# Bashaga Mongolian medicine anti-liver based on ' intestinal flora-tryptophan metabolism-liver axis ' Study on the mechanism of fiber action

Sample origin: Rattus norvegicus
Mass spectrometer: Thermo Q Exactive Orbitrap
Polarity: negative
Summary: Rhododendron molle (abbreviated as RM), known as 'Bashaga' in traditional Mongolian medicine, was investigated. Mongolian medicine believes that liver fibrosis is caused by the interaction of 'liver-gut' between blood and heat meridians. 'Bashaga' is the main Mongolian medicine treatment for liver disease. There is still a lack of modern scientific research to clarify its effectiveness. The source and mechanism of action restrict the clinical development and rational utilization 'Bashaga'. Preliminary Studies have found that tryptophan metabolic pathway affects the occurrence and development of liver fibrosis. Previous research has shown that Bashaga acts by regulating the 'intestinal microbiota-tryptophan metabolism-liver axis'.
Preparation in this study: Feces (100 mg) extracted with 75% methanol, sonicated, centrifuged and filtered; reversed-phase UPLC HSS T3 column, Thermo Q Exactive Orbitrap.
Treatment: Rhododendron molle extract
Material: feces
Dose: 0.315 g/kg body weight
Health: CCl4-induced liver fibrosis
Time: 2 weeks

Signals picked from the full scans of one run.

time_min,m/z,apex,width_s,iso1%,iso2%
10.74,129.0122,9.2e4,34,-,-
10.74,519.0719,8.8e4,19,-,-
10.74,116.0240,8.7e4,34,-,-
10.74,295.9223,7.7e4,28,-,-
10.74,359.8622,7.3e4,17,-,-
10.74,286.8834,6.5e4,13,-,-
10.74,106.0396,4.1e4,36,-,-
10.74,299.9306,3.3e4,32,-,-
10.74,142.0398,3.2e4,36,-,-
10.77,285.2431,5.5e5,11,18,-
10.77,416.3162,1.2e5,11,-,-
10.77,429.1944,1.1e5,13,-,-
10.77,590.4496,7.5e4,23,-,-
10.77,304.9367,5.1e4,34,-,-
10.77,370.2209,5.0e4,13,-,-
10.81,488.1352,2.5e5,15,28,-
10.81,389.3059,1.4e5,15,-,-
10.81,760.5173,1.3e5,114,-,-
10.81,511.2766,9.0e4,11,-,-
10.81,136.8618,7.0e4,26,-,-
10.81,533.0514,4.7e4,13,-,-
10.85,381.3370,3.5e5,17,25,-
10.85,461.3633,2.1e5,15,31,-
10.85,265.9503,1.3e5,49,-,-
10.85,146.9205,1.1e5,19,-,-
10.85,447.3477,8.4e4,6,-,-
10.85,663.3564,7.8e4,19,-,-
10.85,533.2915,6.0e4,13,-,-
10.85,302.9567,5.7e4,56,-,-
10.85,541.3199,4.8e4,17,-,-
10.85,348.9621,4.2e4,32,-,-
10.88,492.2417,4.7e5,11,36,-
10.88,339.1476,4.0e5,6,-,-
10.88,454.2259,3.3e5,9,-,-
10.88,119.9456,1.9e5,96,-,-
10.88,439.2783,1.2e5,9,-,-
10.88,263.9847,1.0e5,45,-,-
10.88,363.9869,9.6e4,24,-,-
10.88,461.3266,8.5e4,9,-,-
10.88,422.2882,8.0e4,17,-,-
10.88,331.9721,6.8e4,19,-,-
10.88,180.8390,6.2e4,19,-,-
10.88,303.0299,6.2e4,19,-,-
10.88,100.9244,4.9e4,32,-,-
10.88,207.1018,4.3e4,34,-,-
10.92,310.2384,2.2e5,6,-,-
10.92,160.9343,1.6e5,17,-,-
10.92,555.2769,1.5e5,9,-,-
10.92,279.0092,1.2e5,62,-,-
10.92,705.4018,1.1e5,15,-,-
10.92,346.9966,8.7e4,30,-,-
10.92,571.2717,7.9e4,28,-,-
10.92,136.0252,6.4e4,15,-,-
10.92,481.2601,6.1e4,15,-,-
10.92,213.0144,5.5e4,9,-,-
10.92,280.9750,5.2e4,26,-,-
10.92,102.9554,4.0e4,26,-,-
10.95,149.9933,3.9e5,41,-,-
10.95,555.2414,3.4e5,6,-,-
10.95,514.1509,2.7e5,6,-,-
10.95,479.3585,2.0e5,9,-,-
10.95,605.4779,1.3e5,17,-,-
10.95,221.0812,1.2e5,142,-,-
10.95,539.3039,1.2e5,17,-,-
10.95,178.8424,1.1e5,45,-,-
10.95,523.3054,8.7e4,9,-,-
10.95,421.9409,7.8e4,13,-,-
10.95,115.8855,7.4e4,34,-,-
10.95,321.2193,7.0e4,11,-,-
10.95,438.9310,6.4e4,11,-,-
10.95,136.8879,3.9e4,37,-,-
10.99,248.9600,5.8e5,13,-,-
10.99,429.1944,5.2e5,9,-,-
10.99,398.1316,5.2e5,11,28,33
10.99,395.1525,4.4e5,6,-,-
10.99,195.9966,4.3e5,24,-,-
10.99,316.9472,4.1e5,9,-,-
10.99,439.3787,3.9e5,17,25,-
10.99,614.5355,3.8e5,9,26,-
10.99,181.0707,3.5e5,49,-,-
10.99,602.2394,2.8e5,11,-,-
10.99,411.2205,2.6e5,11,-,-
10.99,447.1455,2.4e5,6,-,-
10.99,180.9720,2.4e5,9,-,-
10.99,493.2931,2.4e5,37,-,-
10.99,431.1924,2.2e5,13,14,-
10.99,384.9350,2.2e5,9,-,-
10.99,194.9048,2.1e5,17,-,-
10.99,150.8883,2.1e5,9,-,-
10.99,285.9665,2.0e5,30,-,-
10.99,187.9409,1.9e5,17,-,-
10.99,353.9538,1.8e5,22,-,-
10.99,301.0327,1.8e5,15,-,-
10.99,279.2325,1.8e5,6,-,-
10.99,333.9379,1.7e5,22,-,-
10.99,366.3009,1.7e5,11,-,-
10.99,146.9203,1.6e5,9,-,-
10.99,328.0517,1.6e5,17,-,-
10.99,466.1660,1.3e5,6,-,-
10.99,520.9093,1.3e5,11,-,-
10.99,452.9224,1.2e5,9,-,-
10.99,298.1560,1.2e5,22,-,-
10.99,209.0659,1.2e5,45,-,-
10.99,483.2413,1.0e5,9,-,-
10.99,471.3473,1.0e5,13,-,-
10.99,511.3078,9.8e4,17,-,-
10.99,604.5067,9.6e4,11,-,-
10.99,462.1407,9.6e4,9,-,-
10.99,489.9287,9.3e4,15,-,-
10.99,609.4716,9.1e4,11,-,-
10.99,606.4810,8.5e4,15,-,-
10.99,761.5200,8.1e4,13,-,-
10.99,153.0042,8.0e4,11,-,-
10.99,424.1557,7.8e4,13,-,-
10.99,273.0382,7.5e4,11,-,-
10.99,763.5350,6.9e4,11,-,-
10.99,469.9125,6.7e4,13,-,-
10.99,238.9314,6.3e4,9,-,-
10.99,178.8390,6.3e4,19,-,-
10.99,306.9188,4.4e4,13,-,-
10.99,611.4279,3.9e4,15,-,-
10.99,587.4304,3.7e4,22,-,-
10.99,686.4648,3.6e4,13,-,-
10.99,159.9379,3.4e4,13,-,-
10.99,300.0569,3.4e4,11,-,-
10.99,607.4925,3.2e4,17,-,-
11.02,132.8989,5.4e5,45,-,-
11.02,383.3162,2.5e5,11,-,-
11.02,115.9149,2.3e5,22,-,-
11.02,458.2936,2.3e5,6,-,-
11.02,329.0276,1.7e5,15,-,-
11.02,539.3368,1.6e5,9,-,-
11.02,439.2461,1.5e5,30,-,-
11.02,521.2938,1.4e5,28,-,-
11.02,356.0466,1.2e5,19,-,-
11.02,237.0611,9.3e4,34,-,-
11.02,149.0093,6.7e4,19,-,-
11.02,465.3941,3.3e4,19,-,-
11.02,188.9486,3.2e4,51,-,-
11.06,426.1197,3.8e5,9,-,-
11.06,499.3081,2.6e5,17,30,-
11.06,473.3633,1.8e5,11,-,-
11.06,176.8422,1.7e5,24,-,-
11.06,365.2362,1.7e5,32,-,-
11.06,475.3787,1.7e5,6,-,-
11.06,573.2887,1.6e5,9,-,-
11.06,370.9439,1.3e5,58,-,-
11.06,115.8865,8.7e4,22,-,-
11.06,613.4434,7.8e4,11,-,-
11.06,477.2674,7.1e4,26,-,-
11.06,102.9364,6.2e4,24,-,-
11.10,417.3370,5.0e5,21,-,-
11.10,433.3319,4.4e5,6,-,-
11.10,399.1840,2.0e5,17,32,-
11.10,256.8459,1.8e5,32,-,-
11.10,467.3273,1.5e5,13,-,-
11.10,512.2131,7.1e4,13,-,-
11.10,495.3142,4.7e4,19,-,-
11.13,367.2460,1.5e5,11,-,-
11.13,437.2362,1.5e5,15,-,-
11.13,463.3793,9.1e4,13,-,-
11.13,522.2959,6.3e4,13,-,-
11.13,304.9368,5.4e4,28,-,-
11.17,505.3742,3.4e5,9,-,-
11.17,494.2962,5.0e4,21,-,-
11.17,430.3532,4.9e4,13,-,-
11.20,350.9279,1.0e5,30,-,-
11.20,387.9343,7.6e4,30,-,-
11.20,223.8403,6.9e4,32,-,-
11.20,348.9624,5.9e4,9,-,-
11.20,462.3668,5.6e4,11,-,-
11.20,435.9051,5.4e4,13,-,-
11.20,409.3315,5.3e4,15,-,-
11.20,748.9294,5.2e4,11,-,-
11.20,314.8344,4.8e4,15,-,-
11.20,512.3049,4.7e4,9,-,-
11.20,204.9237,4.5e4,11,-,-
11.20,654.4578,4.3e4,9,-,-
11.20,116.9606,4.3e4,69,-,-
11.20,593.4697,4.3e4,13,-,-
11.20,212.9101,4.3e4,15,-,-
11.20,285.8411,4.2e4,28,-,-
11.20,145.0496,4.2e4,36,-,-
11.24,412.2887,3.1e5,15,31,-
11.24,134.8956,2.0e5,26,-,-
11.24,115.9153,1.9e5,45,-,-
11.24,475.2851,9.0e4,9,-,-
11.24,121.9427,8.5e4,36,-,-
11.24,115.9265,5.5e4,11,-,-
11.24,268.7788,5.3e4,13,-,-
11.24,136.8617,5.1e4,11,-,-
11.28,549.3639,3.2e5,9,-,-
11.28,367.2637,8.1e4,9,-,-
11.28,352.9052,3.9e4,19,-,-
11.28,676.4391,3.7e4,17,-,-
11.31,313.2382,3.9e5,9,-,-
11.31,202.9054,1.1e5,45,-,-
11.31,490.1509,9.7e4,6,-,-
11.31,271.2278,8.4e4,11,-,-
11.35,405.1733,5.6e5,9,27,-
11.35,271.9788,5.6e4,21,-,-
11.35,214.9527,4.6e4,37,-,-
11.35,218.8518,3.8e4,15,-,-
11.35,351.9618,3.5e4,15,-,-
11.35,520.8827,3.3e4,13,-,-
11.38,417.3370,5.3e5,13,30,-
11.38,463.3425,2.7e5,13,34,-
11.38,324.2539,1.1e5,9,-,-
11.38,485.3244,1.1e5,9,-,-
11.38,517.2617,9.3e4,9,-,-
11.38,519.2783,7.9e4,15,-,-
11.38,310.8413,7.4e4,34,-,-
11.38,397.8131,4.4e4,13,-,-
11.38,100.9245,4.2e4,11,-,-
11.38,359.1894,3.5e4,9,-,-
11.38,203.9037,3.3e4,26,-,-
11.42,575.3790,1.7e5,6,-,-
11.42,284.8409,1.4e5,32,-,-
11.42,286.8835,9.6e4,34,-,-
11.42,443.3150,8.7e4,11,-,-
11.42,429.3365,5.5e4,11,-,-
11.42,199.9108,5.3e4,24,-,-
11.42,569.8098,4.4e4,15,-,-
11.42,289.9019,4.0e4,17,-,-
11.42,138.0184,3.4e4,11,-,-
11.45,380.3166,5.3e5,15,30,-
11.45,198.8635,1.9e5,30,-,-
11.45,230.9005,1.0e5,88,-,-
11.45,541.8157,6.8e4,21,-,-
11.45,295.9224,5.1e4,28,-,-
11.45,238.8352,4.7e4,24,-,-
11.45,219.8714,4.2e4,17,-,-
11.45,426.8005,3.7e4,13,-,-
11.49,202.8563,1.0e5,32,-,-
11.49,269.2119,7.3e4,9,-,-
11.49,626.7925,6.1e4,36,-,-
11.49,244.8483,5.8e4,26,-,-
11.49,266.9845,4.7e4,32,-,-
11.49,493.7678,3.9e4,26,-,-
11.49,200.8518,3.4e4,17,-,-
11.49,231.8989,3.3e4,19,-,-
11.53,201.8581,4.6e5,30,-,-
11.53,222.8401,2.6e5,36,-,-
11.53,481.2986,2.1e5,24,35,-
11.53,371.8607,1.8e5,28,-,-
11.53,456.8384,1.4e5,32,-,-
11.53,323.8129,9.8e4,28,-,-
11.53,484.8335,9.0e4,24,-,-
11.53,334.9741,3.5e4,21,-,-
11.56,499.3095,2.6e5,26,29,-
11.56,235.8194,1.3e5,28,-,-
11.56,253.7934,1.2e5,9,-,-
11.56,543.3351,1.1e5,13,-,-
11.56,255.7906,1.1e5,9,-,-
11.56,575.4672,4.4e4,9,-,-
11.56,655.4573,3.7e4,26,-,-
11.60,405.1733,3.9e5,9,-,-
11.60,530.3092,2.8e5,9,-,-
11.60,399.1839,2.5e5,11,-,-
11.60,150.8883,2.4e5,13,-,-
11.60,516.1661,2.4e5,6,-,-
11.60,138.8888,2.1e5,28,-,-
11.60,236.8165,2.1e5,28,-,-
11.60,118.8983,1.7e5,13,-,-
11.60,197.8070,1.5e5,13,-,-
11.60,468.2416,1.5e5,21,-,-
11.60,153.8674,1.5e5,36,-,-
11.60,218.8243,1.3e5,19,-,-
11.60,195.8100,1.2e5,9,-,-
11.60,155.8644,1.1e5,30,-,-
11.60,199.8040,1.1e5,9,-,-
11.60,596.2869,9.3e4,11,-,-
11.60,120.8954,9.1e4,9,-,-
11.60,332.9316,9.0e4,41,-,-
11.60,384.2366,8.8e4,6,-,-
11.60,232.8247,8.6e4,15,-,-
11.60,186.9104,8.3e4,71,-,-
11.60,237.8166,6.6e4,15,-,-
11.60,509.2943,4.3e4,9,-,-
11.60,245.9030,4.1e4,15,-,-
11.63,216.8797,2.6e5,13,-,-
11.63,528.2853,1.6e5,13,-,-
11.63,194.9049,9.2e4,9,-,-
11.63,553.3193,7.7e4,9,-,-
11.63,684.4674,6.9e4,11,-,-
11.63,355.3214,5.8e4,15,-,-
11.63,227.9058,5.4e4,30,-,-
11.67,528.2417,4.9e5,11,-,-
11.67,497.2938,3.9e5,13,25,-
11.67,218.8758,1.3e5,30,-,-
11.67,479.3098,1.2e5,21,-,-
11.67,592.4659,1.2e5,13,-,-
11.67,496.3042,9.0e4,9,-,-
11.67,602.5187,8.7e4,9,-,-
11.67,128.9273,7.7e4,11,-,-
11.67,248.9599,7.1e4,9,-,-
11.70,353.1635,4.8e5,9,-,-
11.70,142.9277,3.6e5,79,-,-
11.70,545.2933,2.6e5,15,31,-
11.70,102.9306,2.5e5,79,-,-
11.70,491.3117,2.4e5,13,-,-
11.70,356.0469,1.9e5,9,-,-
11.70,178.8426,1.8e5,30,-,-
11.70,177.9075,1.5e5,9,-,-
11.70,259.9500,1.4e5,13,-,-
11.70,513.2929,1.4e5,13,-,-
11.70,216.9439,1.3e5,9,-,-
11.70,495.2781,1.2e5,26,-,-
11.70,176.8423,1.1e5,32,-,-
11.70,367.9179,1.1e5,11,-,-
11.70,130.9277,1.1e5,9,-,-
11.70,180.8409,1.0e5,26,-,-
11.70,584.5255,9.6e4,15,-,-
11.70,462.3195,9.0e4,11,-,-
11.70,537.3256,8.1e4,15,-,-
11.70,200.9538,7.8e4,23,-,-
11.70,268.7788,7.6e4,15,-,-
11.70,158.9379,7.4e4,9,-,-
11.70,453.3944,7.4e4,21,-,-
11.70,160.9343,7.2e4,6,-,-
11.70,106.0397,3.7e4,15,-,-
11.70,251.0921,3.5e4,13,-,-
11.74,253.7935,8.4e4,9,-,-
11.74,297.9649,7.5e4,34,-,-
11.74,220.8724,5.3e4,11,-,-
11.77,519.2779,3.7e5,9,-,-
11.77,465.3578,3.7e5,11,30,-
11.77,115.9149,2.6e5,26,-,-
11.77,115.9525,1.1e5,39,-,-
11.77,286.8835,1.1e5,9,-,-
11.77,202.8564,9.5e4,13,-,-
11.77,459.8568,6.6e4,26,-,-
11.81,482.3482,4.8e5,11,-,-
11.81,445.3684,1.3e5,13,-,-
11.81,365.1787,5.1e4,13,-,-
11.85,133.9223,2.4e5,79,-,-
11.85,417.3371,1.8e5,17,-,-
11.85,400.1471,1.3e5,15,-,-
11.85,115.9532,9.5e4,45,-,-
11.85,508.3645,9.5e4,9,-,-
11.85,102.9364,8.8e4,11,-,-
11.85,483.2421,8.1e4,11,-,-
11.85,327.2535,6.7e4,9,-,-
11.85,149.0093,6.1e4,28,-,-
11.85,247.9413,5.5e4,15,-,-
11.88,439.3787,5.7e5,21,32,-
11.88,539.3039,5.3e5,11,38,-
11.88,162.9126,5.1e5,51,13,-
11.88,379.1790,4.7e5,13,-,-
11.88,148.9689,3.0e5,13,-,-
11.88,720.5167,3.0e5,6,-,-
11.88,601.5152,2.1e5,11,-,-
11.88,524.3564,1.5e5,9,20,-
11.88,507.3142,1.4e5,24,24,-
11.88,455.3527,1.3e5,9,-,-
11.88,587.4998,1.2e5,9,-,-
11.88,464.1564,1.1e5,11,-,-
11.88,525.2877,1.0e5,9,-,-
11.88,245.0022,9.8e4,21,-,-
11.88,180.9993,9.5e4,17,-,-
11.88,523.3090,9.1e4,23,-,-
11.88,747.5354,8.7e4,9,-,-
11.88,374.8795,8.7e4,23,-,-
11.88,507.3663,8.2e4,11,-,-
11.88,109.9981,7.6e4,13,-,-
11.88,147.0122,7.4e4,9,-,-
11.88,587.4664,7.1e4,32,-,-
11.88,116.0340,3.9e4,36,-,-
11.88,521.3295,3.6e4,17,-,-
11.92,625.1920,5.1e5,11,-,-
11.92,159.9180,2.3e5,43,-,-
11.92,589.4465,1.9e5,30,-,-
11.92,573.4517,1.8e5,17,49,-
11.92,762.5340,1.2e5,15,50,-
11.92,636.4471,1.0e5,11,-,-
11.92,250.9999,9.6e4,28,-,-
11.92,691.3862,7.2e4,11,-,-
11.92,167.9306,7.1e4,26,-,-
11.92,673.3759,5.9e4,11,-,-
11.92,491.2834,3.2e4,21,-,-
11.92,132.9194,3.2e4,15,-,-
11.95,521.2573,4.8e5,11,31,-
11.95,248.9213,2.9e5,32,-,-
11.95,115.9153,2.6e5,28,-,-
11.95,654.4578,1.7e5,13,31,-
11.95,163.9108,1.6e5,36,-,-
11.95,631.5254,1.4e5,11,-,-
11.95,204.9312,1.3e5,28,-,-
11.95,116.9237,1.1e5,17,-,-
11.95,159.8856,1.0e5,49,-,-
11.95,346.9300,1.0e5,13,-,-
11.95,221.8739,1.0e5,41,-,-
11.95,216.9438,8.7e4,15,-,-
11.95,652.4415,8.4e4,13,-,-
11.95,153.0043,7.6e4,11,-,-
11.95,228.9041,7.3e4,15,-,-
11.95,300.0568,7.0e4,11,-,-
11.95,463.1591,7.0e4,13,-,-
11.95,270.7782,6.7e4,13,-,-
11.95,598.5154,6.6e4,9,-,-
